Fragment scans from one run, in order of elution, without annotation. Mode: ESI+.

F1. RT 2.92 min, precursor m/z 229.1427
54.940 11
54.945 7
95.962 44
112.980 15
127.089 5
127.952 100
128.953 24
129.974 22
168.979 12
168.991 37
187.139 39
188.016 26
229.146 43

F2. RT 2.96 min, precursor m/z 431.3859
73.055 1
88.114 15
89.113 15
163.148 7
173.127 3
228.201 8
228.208 5
244.192 27
264.100 11
283.051 6
371.141 3
386.327 3
431.386 100

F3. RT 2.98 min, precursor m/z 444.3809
57.068 2
59.063 30
175.912 6
175.925 3
299.160 4
384.252 7
399.255 32
444.384 100

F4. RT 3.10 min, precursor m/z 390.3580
155.066 6
316.239 20
349.053 71
390.360 100

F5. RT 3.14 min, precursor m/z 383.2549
171.113 4
296.972 4
309.211 68
325.282 6
338.992 4
339.021 17
383.257 100

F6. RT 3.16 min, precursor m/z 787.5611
309.212 30
383.248 9
401.260 5
443.270 100
635.490 8
653.501 8
727.540 33
787.564 97

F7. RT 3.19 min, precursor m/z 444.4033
100.113 9
309.211 31
310.217 100
384.256 15
399.251 11
427.303 7

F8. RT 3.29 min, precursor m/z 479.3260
59.064 13
88.113 90
89.113 7
89.119 50
314.972 8
479.331 100

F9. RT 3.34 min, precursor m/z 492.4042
102.130 47
251.047 28
307.108 35
363.174 82
369.015 4
383.030 5
399.059 5
411.094 14
419.237 58
457.179 4
475.192 4
475.297 100
492.411 14

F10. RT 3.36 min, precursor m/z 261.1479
56.967 9
98.976 100
99.979 49
140.003 43
141.006 25
141.036 32
158.993 15
159.037 8
159.996 18
160.038 17
201.053 17
201.066 21

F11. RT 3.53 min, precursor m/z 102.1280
58.067 4
60.048 100
60.085 11
72.083 3
74.100 4
102.130 96

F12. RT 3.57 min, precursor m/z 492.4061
102.128 60
251.048 18
307.099 19
307.116 29
363.176 67
368.997 6
411.089 6
411.104 4
415.126 4
419.236 47
475.176 4
475.301 100

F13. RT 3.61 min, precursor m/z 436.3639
113.134 4
149.023 95
167.035 17
261.150 4
279.159 18
391.286 100

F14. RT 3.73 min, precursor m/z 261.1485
98.976 100
99.979 24
140.004 28
140.960 10
140.989 12
141.004 14
141.044 7
144.933 12
157.056 11
158.990 23
159.029 11
159.034 7
159.981 7
160.010 24
160.037 40
200.965 8
201.062 16
220.056 11

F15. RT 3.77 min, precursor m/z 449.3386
59.064 61
449.341 100

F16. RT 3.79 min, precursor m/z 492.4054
102.128 60
251.049 27
307.110 14
363.167 70
411.090 23
419.229 21
419.245 7
475.297 100
492.402 60

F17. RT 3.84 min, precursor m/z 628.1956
207.032 8
223.063 21
241.074 3
267.000 23
281.051 22
297.083 7
341.019 20
355.070 88
371.102 100
429.089 16
445.121 29
593.161 7
611.174 6
628.196 74

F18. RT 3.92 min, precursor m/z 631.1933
223.064 13
224.065 11
269.003 10
282.051 9
283.049 8
342.016 7
344.020 11
355.072 11
356.072 34
357.068 38
358.067 34
371.103 13
372.103 38
373.098 43
374.099 51
447.120 9
448.116 19
631.194 100

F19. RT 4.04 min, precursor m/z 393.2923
57.074 2
71.089 7
121.025 5
122.033 5
128.953 3
149.021 29
150.027 42
151.022 15
168.032 5
228.896 7
281.162 4
393.298 100

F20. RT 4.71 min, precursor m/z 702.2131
207.033 5
223.063 14
267.000 13
281.051 20
297.083 10
315.094 3
341.018 29
355.070 66
371.102 55
429.088 40
445.120 41
463.127 2
519.138 3
667.177 13
702.215 100

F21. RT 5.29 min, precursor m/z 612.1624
207.033 13
223.062 22
266.996 9
281.053 100
297.082 55
299.057 4
355.071 85
357.074 4
373.087 4
505.986 4
595.140 21
612.168 86

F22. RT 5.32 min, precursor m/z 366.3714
59.061 4
84.078 4
88.113 41
149.024 4
173.052 3
181.059 5
201.045 15
223.110 9
279.094 100
279.148 4
283.170 3
296.922 4
349.340 6

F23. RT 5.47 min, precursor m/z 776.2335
207.032 2
221.082 1
223.064 6
266.999 6
281.052 17
297.082 6
341.018 15
355.071 37
371.102 36
389.112 2
415.037 3
429.089 19
445.121 20
503.108 13
519.140 5
741.195 14
776.233 100

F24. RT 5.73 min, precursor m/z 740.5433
88.113 27
146.987 2
557.511 6
740.545 100

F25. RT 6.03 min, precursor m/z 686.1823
207.032 8
223.065 13
267.000 15
281.051 20
297.081 13
341.013 4
355.071 81
371.102 67
429.092 11
669.165 4
686.185 100

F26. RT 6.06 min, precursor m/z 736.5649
264.276 2
294.285 1
346.012 1
469.819 2
516.517 10
534.492 1
534.529 11
645.032 2
696.473 2
706.997 1
707.043 10
717.582 1
736.565 100

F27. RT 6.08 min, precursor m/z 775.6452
184.073 24
717.592 100
775.644 14

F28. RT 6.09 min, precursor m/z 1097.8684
556.510 6
680.501 17
739.570 100
740.574 4
1097.865 57

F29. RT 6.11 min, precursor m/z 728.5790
184.075 26
556.479 4
556.500 10
556.518 17
680.487 24
680.515 16
717.590 100
728.578 26

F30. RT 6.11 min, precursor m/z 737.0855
264.279 9
286.946 9
294.265 12
294.281 14
516.515 100
517.513 8
517.536 8
534.527 93
534.558 13
535.534 46
670.441 19
678.002 19
696.489 48
697.473 19
707.031 39
707.516 43
707.544 29
734.716 25

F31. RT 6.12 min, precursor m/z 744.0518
477.296 5
516.522 14
714.545 7
744.052 100

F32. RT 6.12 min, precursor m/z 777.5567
184.073 14
185.078 10
186.079 4
680.491 4
718.594 37
719.599 100
739.578 11
747.545 4
777.566 15

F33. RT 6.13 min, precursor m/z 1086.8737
184.070 18
680.486 19
717.593 100
739.569 61
740.577 20
1086.871 41

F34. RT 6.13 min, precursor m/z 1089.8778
680.508 35
723.570 11
723.607 20
739.577 100
740.564 17
1089.883 94

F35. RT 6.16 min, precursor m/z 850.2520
221.085 2
223.062 4
266.999 5
281.052 10
297.084 3
341.019 11
355.072 40
371.103 29
415.038 2
429.092 14
445.122 17
503.110 6
519.140 3
577.129 2
815.217 13
850.254 100

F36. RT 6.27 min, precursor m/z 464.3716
74.099 81
147.067 18
207.030 13
223.064 30
283.918 9
341.017 47
343.004 17
343.021 35
343.034 10
417.318 19
429.090 75
431.077 23
431.099 45
447.082 15
447.116 100
447.356 19
464.375 88

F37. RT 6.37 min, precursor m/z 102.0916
58.067 8
60.048 100
60.085 18
74.101 6
102.094 87

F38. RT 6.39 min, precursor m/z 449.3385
59.064 100
59.071 18

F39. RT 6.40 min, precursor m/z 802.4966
223.966 5
445.204 11
445.224 4
532.227 18
715.466 41
802.498 100

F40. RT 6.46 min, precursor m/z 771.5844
579.536 5
580.537 35
581.542 28
582.543 100
754.559 11
771.585 16

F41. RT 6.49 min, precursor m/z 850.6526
100.112 3
579.537 22
734.472 5
789.495 6
790.495 100
791.518 3
850.656 91

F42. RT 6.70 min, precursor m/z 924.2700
207.034 1
221.086 1
223.064 2
267.000 3
281.052 8
297.084 2
341.021 12
355.071 29
371.102 29
415.036 2
429.090 23
445.122 18
503.112 3
519.146 3
667.186 1
889.236 13
921.306 1
924.272 100

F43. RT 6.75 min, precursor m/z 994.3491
88.114 12
934.366 3
959.254 10
959.294 6
994.342 100

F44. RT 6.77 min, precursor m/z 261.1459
98.975 100
99.982 37
137.060 5
139.002 9
140.004 54
141.006 40
158.995 22
159.034 34
159.906 10
159.999 30
200.063 8
201.069 8
201.123 11
219.056 6
220.052 9

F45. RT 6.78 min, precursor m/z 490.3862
55.056 3
83.084 5
88.120 3
100.114 81
149.023 19
252.979 6
391.289 7
490.389 100

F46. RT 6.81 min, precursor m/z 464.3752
74.098 68
88.115 4
147.062 11
149.024 5
207.026 13
207.041 6
223.066 20
326.969 8
341.017 54
342.005 32
343.013 28
343.032 5
381.211 11
417.323 22
429.086 24
431.089 50
431.117 9
447.110 100

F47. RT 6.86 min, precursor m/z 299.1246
59.062 5
96.952 19
96.958 10
130.938 89
153.014 12
187.004 100
220.915 10
238.952 5
243.064 84
283.050 5
299.122 79

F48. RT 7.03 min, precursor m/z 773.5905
184.073 19
579.537 4
601.520 9
725.508 14
762.600 100
763.603 3
773.593 18

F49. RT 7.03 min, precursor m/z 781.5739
163.019 1
184.074 1
357.190 1
433.270 1
492.285 2
492.348 22
579.531 7
646.426 1
646.447 4
654.296 3
741.469 2
762.597 2
762.639 1
781.574 100

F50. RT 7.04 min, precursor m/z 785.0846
146.982 13
455.250 3
579.534 35
580.532 4
601.518 67
602.519 8
725.508 100
726.515 11
785.083 22

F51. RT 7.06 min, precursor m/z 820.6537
184.073 13
762.602 100
820.655 18

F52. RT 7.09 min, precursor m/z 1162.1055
610.589 100

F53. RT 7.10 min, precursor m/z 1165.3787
534.534 17
535.534 4
536.539 13
553.559 4
579.526 10
601.526 7
611.568 25
611.600 19
612.595 20
613.595 20
725.500 9
784.582 100
1129.047 8

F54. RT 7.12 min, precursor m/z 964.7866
413.266 18
574.516 100
964.799 40

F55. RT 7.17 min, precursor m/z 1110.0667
557.544 3
558.540 80
558.572 7
579.534 34
726.547 3
742.535 26
1110.068 100

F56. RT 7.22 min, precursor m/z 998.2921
221.085 1
223.064 2
266.999 2
281.051 7
297.083 2
341.019 7
355.071 22
371.102 22
415.038 1
429.089 18
445.121 14
503.108 8
519.141 3
725.168 1
947.227 1
963.253 12
998.291 100

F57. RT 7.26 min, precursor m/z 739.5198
253.255 12
413.266 55
543.185 81
556.522 18
579.525 28
579.554 100
580.539 19
680.509 20

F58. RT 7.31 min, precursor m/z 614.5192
100.114 28
224.956 9
238.970 9
266.999 21
281.017 42
295.030 19
297.020 5
309.052 10
521.274 6
524.365 9
549.334 23
551.295 10
563.347 59
579.372 45
579.395 18
597.365 13
597.383 35
614.515 100

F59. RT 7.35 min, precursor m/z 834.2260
207.031 1
223.064 5
267.001 6
281.051 10
297.087 4
341.019 6
355.071 27
371.102 27
429.090 11
445.119 11
447.112 1
503.122 1
727.148 2
729.934 1
774.044 1
834.220 100

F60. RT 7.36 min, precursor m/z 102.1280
58.068 8
60.048 100
60.084 13
74.100 6
102.130 90

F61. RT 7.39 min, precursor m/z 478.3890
88.113 100
478.390 81

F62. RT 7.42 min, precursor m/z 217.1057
54.989 2
98.974 30
98.986 4
115.961 9
133.982 10
157.025 8
158.014 21
217.103 100

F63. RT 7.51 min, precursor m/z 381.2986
59.065 1
69.051 2
102.133 1
128.954 2
172.947 8
174.943 2
214.963 8
214.992 3
216.928 5
240.976 1
260.889 1
260.928 1
260.958 13
261.004 10
318.905 11
321.024 1
381.297 100

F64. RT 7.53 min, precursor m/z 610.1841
147.066 2
221.083 9
266.998 10
281.052 10
326.968 2
355.071 45
371.102 2
400.985 7
415.039 4
489.047 2
593.166 2
610.184 100

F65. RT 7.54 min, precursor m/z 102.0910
58.069 10
60.048 100
60.085 21
74.098 5
102.094 96

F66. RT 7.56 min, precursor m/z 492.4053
102.131 74
251.049 15
307.114 61
363.175 81
369.024 6
411.114 51
419.239 58
475.179 28
475.300 100
492.400 7

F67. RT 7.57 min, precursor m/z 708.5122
495.263 26
551.329 23
607.392 35
663.457 71
708.515 100

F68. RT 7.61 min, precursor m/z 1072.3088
221.085 1
223.064 1
267.000 2
281.051 5
297.083 1
341.018 6
355.071 21
371.102 19
415.038 1
429.090 15
445.121 15
503.109 6
519.141 3
577.128 2
799.184 1
1021.243 1
1037.275 14
1072.310 100

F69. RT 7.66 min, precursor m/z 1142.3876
88.113 19
885.290 3
1107.296 9
1142.371 39
1142.403 100

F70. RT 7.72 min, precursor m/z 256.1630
59.055 4
85.044 7
89.063 10
105.031 46
113.950 45
127.087 15
133.087 9
154.088 7
154.978 59
163.077 100
173.128 7
195.946 11
195.957 9
196.006 6
214.162 12
238.032 6
239.135 96
239.153 13

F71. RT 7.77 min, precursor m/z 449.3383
59.063 48
389.019 4
389.040 2
449.336 100

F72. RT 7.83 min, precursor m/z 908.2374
149.048 1
207.033 1
223.067 2
266.998 3
281.052 6
297.085 2
341.020 6
355.073 17
371.100 20
415.023 1
429.090 6
445.123 12
503.111 1
519.147 1
521.112 2
908.240 100

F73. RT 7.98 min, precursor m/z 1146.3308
221.085 1
223.063 1
266.999 2
281.052 5
297.083 1
341.018 5
355.070 18
371.102 16
415.038 1
429.090 15
445.120 12
503.108 5
519.140 2
577.128 1
651.146 1
1095.260 1
1111.287 14
1146.329 100

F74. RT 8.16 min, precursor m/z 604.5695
74.064 5
74.099 43
88.113 22
89.119 6
177.125 11
207.107 3
263.162 15
331.153 1
413.261 12
441.337 8
475.243 2
539.262 7
569.301 4
569.370 2
604.567 100

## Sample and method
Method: positive ion mode
Run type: standard
Material: lipid standards
Dataset: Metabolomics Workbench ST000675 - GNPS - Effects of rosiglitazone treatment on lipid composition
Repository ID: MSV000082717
